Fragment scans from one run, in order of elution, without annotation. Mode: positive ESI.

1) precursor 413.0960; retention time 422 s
115.0612,49;
121.0270,28;
149.0211,649;
149.0296,457;
150.0232,51;
150.0339,39;
189.0543,430;
189.0664,158;
207.0616,45;
207.0703,57;
215.0664,64;
241.0852,30;
247.0913,28;
259.0139,28;
277.1483,29;
281.0428,29;
297.0393,999;
297.0497,381;
298.0419,145;
310.2749,31;
311.9639,33;
326.1411,30;
331.8094,26;
355.0846,286;
356.0822,28;
364.2213,35;
395.2215,32;
396.2417,28

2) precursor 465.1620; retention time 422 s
100.1218,288;
103.0533,209;
121.0643,999;
124.0863,228;
137.0583,135;
149.0211,246;
150.0741,139;
179.1104,139;
201.1193,228;
201.1653,144;
205.1170,144;
207.0671,205;
212.1295,209;
261.1043,153;
265.1083,361;
265.1164,158;
271.2131,153;
306.1989,153;
317.1432,144;
345.0585,586;
353.0114,177;
355.1965,135;
391.0378,135;
405.2790,139;
407.1369,338;
407.1551,279;
422.2226,167;
447.2224,153

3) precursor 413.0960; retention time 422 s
115.0522,20;
121.0266,19;
135.0826,21;
149.0238,575;
150.0256,36;
150.0327,20;
189.0549,520;
190.0584,48;
201.0901,35;
207.0653,225;
208.0654,19;
247.0931,26;
247.1048,37;
281.0464,25;
297.0390,999;
298.0333,62;
298.0466,116;
314.1517,20;
315.0949,23;
332.8015,18;
337.0748,39;
355.0805,250;
356.0864,25;
373.1831,32;
373.2010,47;
377.2810,19;
378.3503,18;
396.2654,20

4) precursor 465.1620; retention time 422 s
89.0582,573;
93.0753,370;
102.0587,305;
102.0710,546;
118.8445,287;
121.0639,790;
121.0730,305;
124.0767,444;
124.0821,867;
133.0862,638;
140.0744,638;
140.1034,352;
179.1084,527;
196.1153,379;
207.0733,952;
210.1566,314;
242.1734,305;
259.1331,500;
262.1495,398;
263.1416,416;
265.0509,352;
273.1476,352;
284.1768,361;
291.6996,342;
378.0408,389;
381.0610,490;
407.1567,999;
424.1653,305

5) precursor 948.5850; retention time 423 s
86.1015,125;
87.0454,85;
131.0741,74;
133.0867,161;
164.1160,80;
175.1006,60;
177.1058,72;
209.1242,42;
219.1386,127;
246.0942,47;
442.7510,47;
446.2747,54;
463.3544,53;
485.1991,58;
492.2380,45;
507.2936,123;
534.4766,74;
561.2741,42;
640.7289,67;
740.7591,45;
800.3613,53;
875.8835,63;
926.6508,72;
929.3553,43;
931.5771,205;
932.5399,71;
932.5643,67;
948.5761,999

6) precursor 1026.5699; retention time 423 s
84.0501,80;
102.0549,100;
111.0507,85;
115.0467,67;
324.0992,64;
339.1092,83;
356.2722,100;
407.1392,96;
423.2870,212;
423.3118,116;
423.3633,708;
442.3842,152;
467.1464,66;
506.4005,85;
524.4122,999;
525.4185,191;
542.4270,215;
543.4243,236;
599.3906,177;
682.4282,215;
683.4304,108;
688.4841,74;
718.4437,127;
718.4654,212;
880.5060,241;
881.5185,115;
961.0867,71;
1026.5721,229

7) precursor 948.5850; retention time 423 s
121.0708,279;
175.1045,999;
255.1658,418;
265.1147,569;
299.1825,302;
367.2656,348;
406.2689,313;
414.1169,407;
423.2786,267;
429.2471,244;
442.3758,372;
445.2752,708;
521.2717,244;
543.1710,360;
548.0758,348;
579.7772,290;
622.6748,256;
654.3929,256;
690.2488,313;
691.3258,267;
782.3426,407;
805.3035,430;
830.3970,267;
895.1446,267;
897.2372,674;
898.1381,267;
912.2009,395;
931.4747,325

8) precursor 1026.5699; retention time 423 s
193.1725,53;
217.1951,49;
227.1433,44;
240.2337,84;
305.1064,81;
405.3658,41;
423.2939,789;
423.3667,137;
424.3663,144;
496.2456,75;
524.4118,999;
525.4156,459;
542.4202,282;
605.4583,75;
682.4379,97;
683.4381,86;
700.4315,40;
700.4457,63;
718.4631,116;
786.9258,41;
881.5008,65;
881.5317,162;
898.4580,89;
967.9933,49;
979.4614,60;
987.5195,53;
1010.1208,44;
1026.5776,70

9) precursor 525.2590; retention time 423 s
189.0502,421;
203.1553,642;
207.0583,447;
207.0658,507;
210.9676,358;
229.0455,431;
229.0629,326;
240.2203,345;
240.2291,541;
265.0990,630;
265.1140,400;
283.2353,431;
325.2622,316;
357.1430,379;
375.2790,484;
411.2103,316;
467.2119,442;
467.3699,316;
473.3349,379;
479.2025,915;
480.1155,326;
482.2412,463;
491.2814,494;
491.9083,358;
508.1844,999;
508.3160,747;
519.9460,526;
522.4127,379

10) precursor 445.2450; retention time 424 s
160.9872,11;
188.0358,15;
206.0459,617;
207.0492,26;
240.2325,999;
241.2357,139;
285.2904,15;
307.2721,192;
308.2750,29

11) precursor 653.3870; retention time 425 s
240.2318,999;
241.2359,131;
285.2905,89;
423.2879,24;
442.2611,72;
442.7624,29;
443.2580,11;
599.2333,256;
600.2400,46;
601.2330,14;
644.2927,123;
645.2764,10;
645.3034,16

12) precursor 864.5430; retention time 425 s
240.2320,150;
241.2416,15;
423.2887,53;
424.2964,9;
533.7868,6;
599.2343,15;
644.2956,9;
653.4008,343;
653.9037,273;
654.4030,125;
654.9003,37;
864.5417,999

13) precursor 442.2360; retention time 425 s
183.1754,23;
222.0111,16;
240.2323,999;
241.2355,125;
285.2906,130;
285.3040,25;
286.2924,26;
323.2355,22;
360.0078,45;
405.0616,11

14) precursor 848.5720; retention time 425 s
206.0471,6;
240.2317,309;
241.2369,184;
242.2390,30;
423.2881,381;
424.2907,490;
425.2897,576;
426.2905,321;
427.2761,7;
427.2917,25;
445.2695,56;
446.2697,9;
446.2817,23;
461.2477,14;
663.5247,8;
665.5314,12;
848.5734,999

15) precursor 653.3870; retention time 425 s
240.2328,999;
241.2346,97;
285.2927,77;
423.2856,14;
442.2601,65;
442.7671,30;
443.2777,10;
599.2335,213;
600.2390,50;
601.2388,22;
644.2932,104;
645.3016,13;
646.3004,15

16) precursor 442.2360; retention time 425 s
183.1759,20;
222.0078,17;
222.0157,10;
240.2326,999;
241.2366,127;
285.2907,138;
286.2979,31;
323.2352,10;
360.0113,69;
405.0717,20

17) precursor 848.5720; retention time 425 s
240.2331,337;
241.2352,182;
242.2348,14;
242.2482,18;
243.2353,12;
415.3206,6;
423.2885,325;
424.2933,508;
425.2913,597;
426.2907,393;
427.2661,8;
427.2875,36;
445.2670,61;
445.2899,25;
446.2750,7;
461.2205,9;
461.2445,46;
630.2675,12;
641.1279,7;
663.5230,7;
664.5165,12;
665.5225,11;
809.2127,19;
830.3674,7;
843.8031,10;
848.5737,999

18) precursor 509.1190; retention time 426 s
149.0238,368;
150.0260,10;
161.0614,23;
189.0556,64;
205.0491,235;
206.0548,25;
207.0657,281;
208.0684,20;
245.0402,29;
245.0519,15;
247.0591,12;
263.0915,491;
264.0951,47;
265.1070,999;
266.1115,131;
285.0733,79;
287.0907,37;
303.0870,18;
451.1048,11;
481.0846,20;
490.2326,15

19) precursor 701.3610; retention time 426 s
129.0549,39;
147.0718,28;
240.2327,999;
241.2369,77;
241.2510,39;
242.2459,20;
354.1580,38;
385.1723,73;
385.1888,43;
385.6770,22;
409.1562,37;
415.1843,26;
423.2783,41;
423.2964,36;
461.2404,23;
464.6880,30;
473.1832,24;
473.2015,49;
482.1872,24;
540.2250,23;
545.0917,21;
547.3394,23;
590.1363,23;
619.3582,28;
628.3405,48;
628.3643,63;
628.8538,34;
629.3401,32

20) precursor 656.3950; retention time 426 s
145.0477,70;
153.0839,70;
179.0757,97;
240.2311,199;
265.1139,123;
307.2848,73;
356.0803,73;
402.2216,73;
404.3358,76;
407.1363,82;
416.2217,70;
418.2064,73;
444.2476,70;
444.7150,103;
445.2717,999;
446.2715,173;
446.5001,73;
447.2514,76;
463.2732,91;
470.1687,132;
490.2312,70;
498.2253,100;
505.3218,79;
527.7590,70;
534.0610,366;
565.2675,185;
583.3391,94;
587.2344,155

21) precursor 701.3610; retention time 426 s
129.0575,30;
169.0901,25;
240.2332,999;
241.2366,184;
252.9525,24;
366.4234,29;
385.1693,57;
385.1839,142;
409.1683,49;
423.2880,63;
424.2895,24;
427.6811,31;
459.3027,32;
459.9486,24;
473.1898,108;
482.2118,84;
483.2130,38;
547.3206,52;
547.8272,92;
548.3074,38;
548.3358,36;
597.1421,31;
628.3395,82;
628.3629,56;
628.8423,121;
629.8458,28;
655.3817,27;
701.3712,821

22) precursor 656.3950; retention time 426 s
119.0540,319;
129.0630,388;
149.1313,296;
163.1176,285;
199.1345,410;
206.0510,388;
207.0687,969;
245.1496,319;
247.1168,399;
275.1629,296;
360.1143,296;
391.0958,308;
399.7173,365;
413.1407,285;
417.2534,319;
423.2351,331;
439.3579,308;
445.2836,752;
458.0814,433;
476.0170,319;
478.3178,308;
490.7385,547;
497.2039,365;
544.9147,399;
555.0016,593;
621.2496,319;
638.3681,331;
656.3917,999

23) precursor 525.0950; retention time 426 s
163.0755,254;
163.0821,151;
199.0674,291;
207.0654,355;
208.0749,400;
214.9675,151;
229.0501,353;
241.1178,234;
247.0640,446;
247.0933,187;
259.1706,161;
263.0892,821;
265.0943,231;
265.1078,999;
279.0915,171;
301.1190,249;
322.1799,178;
337.1741,223;
341.2973,223;
361.1187,254;
367.1983,156;
372.7280,171;
416.7101,156;
422.7132,296;
425.2090,171;
466.1319,202;
489.2590,187;
507.2668,244

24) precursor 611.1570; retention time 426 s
86.1014,43;
117.0737,35;
149.0199,70;
159.0676,183;
201.0894,44;
207.0634,229;
207.0726,184;
208.0673,38;
215.0931,68;
229.0530,97;
265.1074,542;
265.1300,40;
287.2076,69;
305.0979,322;
330.2061,59;
347.0701,40;
357.0643,38;
375.2045,57;
387.1032,350;
387.1292,71;
413.2590,38;
453.1163,999;
454.1172,208;
454.1359,49;
462.2656,52;
490.2315,42;
594.2872,39;
594.4338,52

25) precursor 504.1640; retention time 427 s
115.0792,30;
121.0676,21;
149.0240,555;
185.1351,24;
189.0525,69;
205.0501,773;
207.0650,451;
207.0768,101;
208.0663,62;
234.1151,32;
235.1522,18;
263.0926,999;
264.0926,111;
264.1174,21;
265.1089,611;
266.1036,21;
266.1131,27;
281.1379,21;
289.1154,17;
355.1270,20;
376.2141,28;
381.1386,22;
382.1476,18;
395.2946,19;
403.2356,48;
452.2563,20;
463.1971,18;
481.3601,17

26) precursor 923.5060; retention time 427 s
147.0653,91;
177.1744,79;
187.1480,92;
205.1633,85;
255.2142,64;
305.0888,67;
309.1224,107;
365.1701,92;
381.1946,92;
391.3305,88;
392.3448,81;
403.3372,157;
404.3360,96;
421.3485,999;
421.3704,84;
422.3336,93;
422.3546,227;
439.3591,358;
440.3630,65;
579.3732,138;
597.3636,282;
597.3929,181;
598.3846,151;
615.3875,273;
616.3998,160;
647.2324,65;
769.8821,67;
923.5031,103

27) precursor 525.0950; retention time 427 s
105.0320,175;
123.0851,134;
149.0204,216;
163.0799,372;
184.1667,168;
205.0489,306;
207.0683,679;
229.0488,167;
229.0602,194;
230.0560,350;
245.0468,127;
247.0679,864;
263.0871,253;
265.0984,179;
265.1091,384;
266.1070,220;
283.1183,205;
301.1201,999;
302.1240,175;
368.1825,175;
377.1262,160;
379.8999,231;
391.1222,209;
395.2325,160;
407.0945,135;
472.2131,134;
484.3496,257;
489.2449,149

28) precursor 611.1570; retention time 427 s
101.0290,62;
149.0200,65;
149.0365,120;
159.0697,158;
207.0652,423;
265.1064,999;
305.0987,403;
323.1496,94;
333.2151,89;
347.0689,79;
387.0989,252;
387.1141,326;
388.0960,64;
397.3042,76;
421.1413,85;
446.1485,65;
453.1168,957;
454.1075,99;
454.1269,94;
466.1846,99;
490.2253,148;
490.7140,68;
494.2141,125;
549.3810,158;
553.1349,118;
554.1453,66;
588.3400,99;
593.2420,71

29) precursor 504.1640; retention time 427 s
114.0895,20;
124.9969,29;
139.0750,23;
149.0235,380;
150.0263,20;
161.0607,28;
167.1348,19;
201.0540,21;
205.0516,360;
206.0588,52;
207.0666,528;
208.0675,69;
215.1050,25;
221.0793,21;
263.0932,999;
264.0898,24;
264.0996,44;
265.1106,392;
266.1089,58;
281.1500,35;
286.0478,27;
364.1255,19;
381.1465,59;
391.1134,23;
393.2014,22;
419.2762,20;
421.2390,19;
432.2617,23

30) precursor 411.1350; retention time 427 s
112.1127,75;
121.1054,64;
133.0934,103;
144.1022,94;
149.0239,998;
150.0354,66;
166.1235,102;
175.0743,92;
179.1441,70;
189.0569,152;
189.0672,121;
229.0570,80;
241.1262,66;
250.0656,83;
263.0931,94;
276.7420,170;
302.0765,66;
307.1441,172;
307.1611,263;
312.0588,67;
323.1475,77;
323.1574,64;
351.1442,999;
353.0647,196;
353.0805,105;
354.0734,177;
371.1911,189;
379.1341,94

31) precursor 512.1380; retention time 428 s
149.0256,71;
150.0299,53;
189.0625,20;
207.0668,196;
207.0784,48;
208.0692,107;
209.0704,28;
230.0474,38;
230.0578,59;
233.9957,21;
248.0627,45;
265.1086,999;
266.1107,853;
267.1124,78;
267.1288,29;
273.1024,31;
306.1049,59;
350.2108,23;
386.6845,21;
393.1626,36;
407.0986,22;
409.1736,19;
422.2395,19;
438.1691,25;
452.0915,20;
454.1049,26;
454.1263,100;
481.0775,40

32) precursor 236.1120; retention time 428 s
77.0465,13;
89.0180,12;
92.9725,15;
109.9560,11;
117.0705,14;
122.1076,19;
129.0771,15;
147.0960,10;
152.0411,21;
153.0813,10;
155.0422,13;
168.0903,14;
173.1335,12;
175.0725,11;
180.0971,13;
181.1013,17;
191.0900,35;
194.9624,14;
205.0982,20;
206.0953,22;
208.1141,201;
209.1178,46;
220.1135,16;
220.1214,21;
221.1204,999;
222.1238,146

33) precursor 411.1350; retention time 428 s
97.1058,107;
115.0579,101;
145.0273,140;
149.0246,999;
149.0347,445;
178.1299,129;
189.0545,148;
189.0665,117;
190.0611,181;
205.0492,186;
211.0960,101;
213.1672,112;
223.0907,104;
265.1027,131;
288.1092,236;
293.1703,104;
296.3478,110;
307.1475,227;
311.0586,211;
312.0543,127;
337.0782,178;
351.1382,663;
351.1536,430;
353.0674,857;
354.0725,200;
371.1859,263;
379.1241,123;
394.2927,121

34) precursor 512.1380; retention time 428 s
105.1154,27;
149.0250,136;
190.0645,39;
207.0656,337;
207.0919,29;
208.0638,60;
208.0737,82;
227.1378,55;
229.0493,125;
230.0485,49;
247.0527,37;
247.1047,29;
265.1079,999;
266.1048,439;
266.1163,471;
267.1177,110;
268.1198,29;
288.2043,22;
293.1239,37;
307.2897,24;
364.1495,32;
406.3487,29;
409.1635,47;
418.1620,58;
454.1260,115;
467.2274,25;
491.2238,27;
491.7274,53

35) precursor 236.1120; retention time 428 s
91.0527,21;
92.0486,19;
93.0711,18;
107.0847,21;
107.0909,22;
110.1017,21;
117.0535,21;
129.0699,16;
134.9245,21;
138.9692,23;
139.0139,19;
151.0326,58;
153.0351,17;
159.1207,17;
166.0883,26;
177.0257,34;
178.0844,23;
179.0863,38;
191.0715,28;
194.0977,29;
195.1065,28;
207.1047,72;
208.1131,297;
220.1078,62;
220.1190,112;
221.1208,999;
222.1221,106;
222.1349,67

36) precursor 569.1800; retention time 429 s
133.0875,44;
149.0215,144;
149.0300,237;
207.0653,318;
227.1383,73;
265.1059,999;
265.1203,230;
266.1118,139;
305.0952,172;
323.1472,65;
345.1305,72;
453.1158,50;
529.1232,64;
551.3017,42

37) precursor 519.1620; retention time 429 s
89.0610,145;
91.0615,111;
117.0955,148;
133.0913,105;
149.0210,182;
171.0091,213;
193.0652,105;
197.0486,167;
201.1751,145;
207.0679,244;
211.1111,117;
219.0653,148;
223.1013,111;
235.1394,129;
238.1511,283;
263.1310,163;
265.0919,182;
279.1239,123;
290.1702,160;
305.1077,410;
323.1508,999;
353.0963,123;
389.7809,145;
406.2151,176;
441.8096,284;
479.2273,188;
483.2484,126;
499.2224,108

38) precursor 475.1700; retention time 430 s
83.0912,28;
114.0892,21;
125.0914,40;
135.0677,18;
151.1138,36;
171.0164,34;
171.1059,52;
180.1816,18;
189.0158,21;
229.1380,76;
229.1522,180;
247.0571,999;
248.0609,57;
248.0784,19;
265.1081,51;
271.1718,24;
281.1817,23;
282.2537,19;
295.1076,23;
295.1508,18;
323.2560,24;
329.1845,23;
347.1520,21;
348.2142,26;
375.2279,26;
389.2051,21;
414.3271,24;
440.3332,26

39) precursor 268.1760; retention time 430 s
81.0670,334;
83.0898,277;
108.0971,164;
119.0881,189;
121.0990,271;
141.9921,164;
168.0987,252;
177.0766,195;
182.0947,163;
209.1210,296;
210.1303,999;
211.1275,176;
211.1404,176;
212.1458,604;
224.1404,264;
224.1577,296;
226.1437,255;
226.1570,966;
227.1668,252;
238.1566,750;
239.1622,390;
239.1730,290;
240.1691,252;
250.1032,233;
250.1714,195;
253.1710,308;
253.1822,221;
254.1377,183

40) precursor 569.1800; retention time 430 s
89.0291,42;
133.0915,45;
149.0229,209;
207.0626,258;
207.0735,396;
265.1066,999;
266.1044,92;
266.1188,62;
305.1070,109;
323.1549,78;
345.1251,71;
345.1380,81;
478.3027,46;
512.1607,51

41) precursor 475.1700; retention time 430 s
99.0438,41;
125.0958,26;
144.0871,21;
171.0998,19;
211.1321,19;
229.0491,18;
229.1404,98;
232.1047,17;
241.2047,21;
247.0587,999;
248.0570,38;
248.0698,20;
252.1653,18;
254.1122,29;
261.1158,22;
277.1150,24;
279.1270,22;
331.1138,24;
339.1616,17;
339.6950,19;
379.1439,26;
393.1368,27;
397.3255,31;
416.8214,18;
418.1887,25;
421.3560,18;
440.3600,22;
457.3283,23

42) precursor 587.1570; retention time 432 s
148.1212,37;
149.0199,175;
149.0273,214;
157.0482,175;
189.0500,71;
189.0587,105;
191.0688,40;
207.0650,999;
208.0788,63;
247.0301,32;
247.0988,176;
277.0723,44;
305.0672,34;
337.7703,77;
341.1020,39;
355.0847,391;
356.0873,38;
395.1130,32;
413.1208,493;
414.1213,97;
421.1665,38;
424.3586,41;
433.1458,45;
453.1726,33;
541.1662,47;
541.3109,46;
554.2899,45;
570.3052,45

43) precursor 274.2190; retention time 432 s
102.0898,474;
110.9823,275;
131.0898,225;
135.0922,300;
135.1152,250;
147.1022,400;
149.1243,291;
157.1039,549;
162.1283,599;
163.1436,391;
175.0624,999;
175.1319,383;
177.1475,408;
189.1570,500;
190.1653,266;
202.0816,366;
202.1556,382;
203.0884,416;
204.1770,433;
212.1488,225;
217.1854,308;
230.1040,358;
231.1064,325;
231.1958,358;
240.0968,358;
245.1281,441;
245.2317,308;
259.1390,408

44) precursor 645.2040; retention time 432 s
99.0151,107;
117.0968,149;
123.0804,83;
149.0233,342;
157.0414,143;
157.0504,121;
161.0562,94;
189.0546,191;
201.1017,103;
207.0656,999;
215.0871,127;
215.0952,123;
229.0461,154;
247.0976,378;
265.1089,478;
266.1099,140;
313.3696,328;
335.1261,114;
355.0854,148;
378.2120,90;
381.1324,88;
413.1222,317;
413.1396,126;
422.2180,128;
424.1577,88;
435.3664,118;
590.1124,94;
645.1962,262

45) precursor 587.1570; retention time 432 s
110.0562,32;
129.0534,32;
149.0193,246;
149.0288,302;
157.0500,145;
175.0586,93;
175.0673,59;
176.0630,36;
177.1128,42;
189.0568,91;
189.0666,33;
207.0677,999;
208.0651,38;
232.1090,48;
247.1012,82;
277.0664,44;
277.0789,44;
355.0819,364;
356.0714,44;
381.1178,27;
382.1306,58;
408.9425,30;
413.1230,566;
414.1187,63;
421.1544,45;
512.1431,32;
533.3763,27;
554.3002,46

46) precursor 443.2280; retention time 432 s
86.1023,11;
95.0816,14;
106.0754,16;
122.0570,26;
140.0801,11;
153.1283,12;
172.0920,19;
203.1125,22;
204.0373,18;
211.2009,15;
213.1214,18;
240.1797,13;
240.2328,999;
241.2372,129;
242.2187,17;
265.1011,17;
270.2373,18;
296.3383,15;
296.7435,13;
297.9480,17;
307.2840,31;
342.9301,12;
369.1540,13;
403.1367,123;
403.1533,37;
425.1971,17;
426.2859,18;
443.2256,37

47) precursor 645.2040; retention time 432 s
149.0170,126;
149.0251,229;
157.0430,110;
161.1438,98;
189.0557,110;
207.0638,999;
247.0904,221;
247.1034,139;
248.1014,110;
265.0995,347;
265.1099,378;
266.1035,104;
277.0638,123;
297.0356,101;
306.0856,169;
349.2588,169;
355.0854,107;
395.1209,191;
403.1431,107;
413.1231,669;
427.0300,96;
471.1768,110;
498.7253,118;
564.6210,101;
569.1719,149;
593.3008,101;
628.3394,121;
645.2034,387

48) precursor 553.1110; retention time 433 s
89.0663,24;
121.0719,19;
133.0848,29;
149.0266,82;
151.0378,20;
165.1021,26;
171.0130,76;
207.0653,282;
217.1140,32;
229.0491,999;
230.0419,37;
230.0544,63;
347.0762,26;
355.0745,31;
395.0723,90;
395.0865,59;
396.0714,24;
405.1644,31;
413.1240,145;
414.1191,24;
435.0959,42;
435.1097,82;
436.1181,34;
452.8586,25;
453.1146,51;
454.1223,19;
512.2372,21;
513.3555,39

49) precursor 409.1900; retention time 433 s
81.0715,343;
95.0885,474;
100.1199,474;
109.1080,394;
110.9802,363;
133.0994,545;
138.1340,464;
147.1153,404;
149.1329,408;
149.1404,733;
154.0887,505;
163.0255,444;
163.0376,999;
163.0460,585;
173.0850,444;
217.0924,353;
221.0752,878;
227.0852,605;
239.1558,333;
261.1931,353;
265.2221,434;
274.8457,363;
305.1611,424;
308.8481,374;
323.1459,353;
339.1396,495;
353.1490,505;
369.1302,424

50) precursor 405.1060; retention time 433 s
119.0628,56;
121.0958,68;
121.1025,82;
133.1048,79;
134.0526,88;
135.1213,66;
136.0400,54;
159.1094,57;
161.1190,84;
182.0966,54;
186.1139,67;
201.1666,140;
207.0638,71;
211.1518,66;
229.1943,81;
241.1865,61;
258.3238,64;
261.1652,56;
265.1115,178;
265.1248,100;
276.9550,56;
292.1622,79;
293.1471,999;
295.0914,74;
302.2887,78;
305.1124,67;
316.0906,56;
387.2408,67

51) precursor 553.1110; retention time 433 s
84.0866,29;
135.0835,25;
141.0952,33;
149.0226,98;
189.0569,57;
207.0664,437;
229.0485,999;
230.0489,53;
247.0987,29;
355.0730,32;
355.0956,29;
387.1074,36;
395.0730,191;
395.0902,31;
396.0778,47;
403.2360,36;
413.1135,63;
413.1270,44;
414.1286,42;
435.0991,143;
435.1231,129;
453.1116,46;
454.1129,41;
513.3516,48;
518.2962,37;
527.2676,27;
535.2939,55;
535.7674,37

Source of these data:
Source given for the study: cover crops
Study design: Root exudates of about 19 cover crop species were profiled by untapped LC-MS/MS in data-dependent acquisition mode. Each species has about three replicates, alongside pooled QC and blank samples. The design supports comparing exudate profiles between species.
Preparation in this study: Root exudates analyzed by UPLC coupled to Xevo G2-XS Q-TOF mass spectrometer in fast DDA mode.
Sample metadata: material: root exudate
Data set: CoverCrop RootExudates LCMS/MS DDA
Tags: cover crops
